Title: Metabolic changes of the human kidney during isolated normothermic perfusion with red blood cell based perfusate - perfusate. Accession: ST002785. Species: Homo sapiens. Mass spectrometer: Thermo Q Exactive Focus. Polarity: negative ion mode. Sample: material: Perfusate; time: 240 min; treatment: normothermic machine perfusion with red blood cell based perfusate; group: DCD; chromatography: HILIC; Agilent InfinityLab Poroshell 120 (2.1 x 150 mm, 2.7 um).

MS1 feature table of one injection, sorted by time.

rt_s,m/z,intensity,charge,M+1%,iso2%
247,258.837,3.5e4,-,-,-
247,232.801,2.8e4,-,-,-
247,201.035,8.0e4,-,-,-
248,134.853,3.4e4,-,-,-
248,208.845,4.5e4,-,-,-
248,258.822,4.1e4,-,-,-
249,199.038,2.5e5,1,8,-
249,214.022,9.8e4,-,-,-
249,157.976,8.9e4,-,-,-
249,181.072,4.8e4,-,-,-
249,217.854,3.0e4,-,-,-
250,138.890,6.9e4,-,-,-
250,121.944,1.9e5,-,-,-
250,129.019,3.9e4,-,-,-
251,304.078,4.4e4,-,-,-
251,254.997,2.9e4,-,-,-
252,216.854,1.3e5,-,-,-
252,209.949,4.8e4,-,-,-
252,155.865,4.3e4,-,-,-
254,153.868,6.6e4,-,-,-
256,178.051,9.8e4,-,-,-
257,256.994,3.2e4,-,-,-
257,130.992,3.1e4,-,-,-
258,86.000,9.8e4,-,-,-
258,134.937,3.3e4,-,-,-
259,357.938,3.7e4,-,-,-
259,105.019,3.2e4,-,-,-
261,186.077,5.3e4,-,-,-
262,96.986,8.4e4,-,-,-
263,105.019,3.5e4,-,-,-
263,174.887,4.6e4,-,-,-
265,105.019,3.5e4,-,-,-
266,179.902,3.8e4,-,-,-
267,193.854,1.3e5,-,-,-
267,143.868,3.4e4,-,-,-
269,204.067,7.4e4,-,-,-
270,177.906,5.6e4,-,-,-
275,105.019,3.7e4,-,-,-
275,239.092,3.7e4,-,-,-
276,146.028,1.0e5,-,-,-
276,136.899,3.4e4,-,-,-
278,127.001,1.4e5,-,-,-
279,226.057,5.3e4,-,-,-
279,407.033,5.2e4,-,-,-
281,99.006,4.5e4,-,-,-
281,148.970,3.7e4,-,-,-
283,163.061,3.8e4,-,-,-
285,103.040,2.6e5,-,-,-
286,223.082,1.7e5,1,12,-
288,243.062,7.5e4,-,-,-
289,105.019,4.3e4,-,-,-
290,172.958,4.9e4,-,-,-
290,152.939,3.2e4,-,-,-
292,181.051,3.0e4,-,-,-
293,89.047,3.7e4,-,-,-
295,176.984,3.8e4,-,-,-
296,101.024,1.0e5,-,-,-
296,105.019,4.0e4,-,-,-
298,267.073,4.9e4,-,-,-
299,221.104,2.1e5,-,-,-
300,127.001,1.4e5,-,-,-
301,105.019,3.6e4,-,-,-
303,220.873,7.5e4,-,-,-
305,223.020,3.2e4,-,-,-
305,218.876,2.3e5,-,-,-
306,89.002,5.3e4,-,-,-
306,332.084,5.2e4,-,-,-
306,115.040,1.4e5,-,-,-
307,147.066,1.2e5,-,-,-
308,105.019,3.8e4,-,-,-
308,89.046,8.1e4,-,-,-
309,161.108,1.2e5,-,-,-
309,84.009,2.0e5,-,-,-
310,201.906,6.0e4,-,-,-
310,89.002,1.1e5,-,-,-
310,105.019,3.6e4,-,-,-
311,333.131,4.0e4,-,-,-
311,89.047,1.2e5,-,-,-
314,143.035,5.8e4,-,-,-
315,92.034,4.0e4,-,-,-
316,89.047,1.6e5,-,-,-
316,92.034,3.9e4,-,-,-
317,201.057,3.5e4,-,-,-
318,89.047,1.5e5,-,-,-
318,89.002,2.1e5,-,-,-
319,89.046,1.9e5,-,-,-
319,89.001,1.6e5,-,-,-
319,89.042,3.4e4,-,-,-
320,89.042,4.6e4,-,-,-
320,156.012,4.1e4,-,-,-
321,89.002,2.2e5,-,-,-
322,92.034,3.7e4,-,-,-
322,186.973,3.3e4,-,-,-
322,118.927,4.3e4,-,-,-
323,89.047,2.3e5,-,-,-
323,148.980,1.7e5,-,-,-
323,89.003,1.6e5,-,-,-
324,89.046,2.1e5,-,-,-
324,192.078,4.5e4,-,-,-
324,89.007,4.0e4,-,-,-
325,199.998,4.3e4,-,-,-
325,180.078,5.7e4,-,-,-
325,156.057,3.1e4,-,-,-
326,89.046,2.4e5,-,-,-
327,92.034,3.6e4,-,-,-
327,248.080,4.0e4,-,-,-
328,172.031,5.8e4,-,-,-
328,346.944,3.3e4,-,-,-
328,434.052,3.0e4,-,-,-
328,89.001,1.3e5,-,-,-
328,158.956,1.0e5,-,-,-
328,313.051,8.3e4,-,-,-
328,270.975,6.2e4,-,-,-
328,145.051,4.7e4,-,-,-
328,89.002,2.6e5,-,-,-
329,253.119,7.0e4,-,-,-
329,140.009,3.3e4,-,-,-
329,180.012,2.9e4,-,-,-
330,135.027,1.4e5,-,-,-
330,125.001,1.2e5,-,-,-
330,159.076,8.5e4,-,-,-
330,183.934,7.4e4,-,-,-
330,239.104,6.1e4,-,-,-
330,174.041,5.7e4,-,-,-
330,163.008,4.6e4,-,-,-
330,187.111,3.0e4,-,-,-
330,134.080,4.0e4,-,-,-
330,212.008,3.6e4,-,-,-
330,254.221,2.9e4,-,-,-
331,84.009,2.4e5,-,-,-
331,251.115,7.8e4,-,-,-
331,89.006,6.2e4,-,-,-
331,192.998,3.7e4,-,-,-
331,392.959,2.9e4,-,-,-
331,214.946,6.4e4,-,-,-
331,276.135,4.3e4,-,-,-
331,92.034,3.3e4,-,-,-
331,152.054,3.0e4,-,-,-
331,89.043,5.1e4,-,-,-
331,134.031,4.6e4,-,-,-
331,189.950,3.5e4,-,-,-
332,167.837,1.5e5,-,-,-
332,187.097,2.9e4,-,-,-
332,164.091,6.5e4,-,-,-
332,83.025,2.9e4,-,-,-
333,89.047,2.5e5,-,-,-
333,323.058,3.2e4,-,-,-
333,194.994,3.1e4,-,-,-
333,188.949,2.5e5,-,-,-
334,92.034,4.6e4,-,-,-
334,162.914,4.2e4,-,-,-
334,89.002,2.6e5,-,-,-
334,201.123,9.2e4,-,-,-
334,194.093,5.9e4,-,-,-
334,204.965,2.9e4,-,-,-
334,167.837,1.6e5,-,-,-
335,162.982,6.1e4,-,-,-
335,152.035,6.0e4,-,-,-
335,115.021,2.5e5,-,-,-
335,217.012,1.0e5,-,-,-
335,170.082,5.1e4,-,-,-
335,130.066,4.7e4,-,-,-
335,287.990,8.1e4,-,-,-
335,161.072,4.5e4,-,-,-
335,136.899,3.2e4,-,-,-
336,115.921,1.4e5,-,-,-
336,92.034,4.3e4,-,-,-
336,213.004,1.2e5,-,-,-
336,221.012,1.9e5,1,9,-
336,167.837,1.8e5,-,-,-
336,215.138,5.0e4,-,-,-
336,289.986,4.6e4,-,-,-
337,258.997,5.9e4,-,-,-
337,91.031,4.0e4,-,-,-
337,222.107,3.0e4,-,-,-
337,290.983,2.8e4,-,-,-
337,174.002,2.2e5,-,-,-
337,145.077,1.4e5,-,-,-
337,174.056,1.2e5,-,-,-
337,202.041,9.9e4,-,-,-
337,133.031,8.3e4,-,-,-
337,378.106,3.7e4,-,-,-
337,925.706,3.4e4,-,-,-
337,373.963,3.2e4,-,-,-
337,227.130,2.9e4,-,-,-
337,180.059,1.8e5,-,-,-
338,148.096,1.1e5,-,-,-
338,377.113,6.5e4,-,-,-
338,241.083,2.9e4,-,-,-
338,118.927,3.8e4,-,-,-
339,201.057,2.8e4,-,-,-
339,118.005,4.8e4,-,-,-
339,162.957,3.8e4,-,-,-
339,181.060,3.6e4,-,-,-
340,118.927,3.7e4,-,-,-
340,92.034,4.8e4,-,-,-
340,114.024,4.6e4,-,-,-
341,211.009,3.1e4,-,-,-
341,135.031,2.9e4,-,-,-
342,89.047,2.6e5,-,-,-
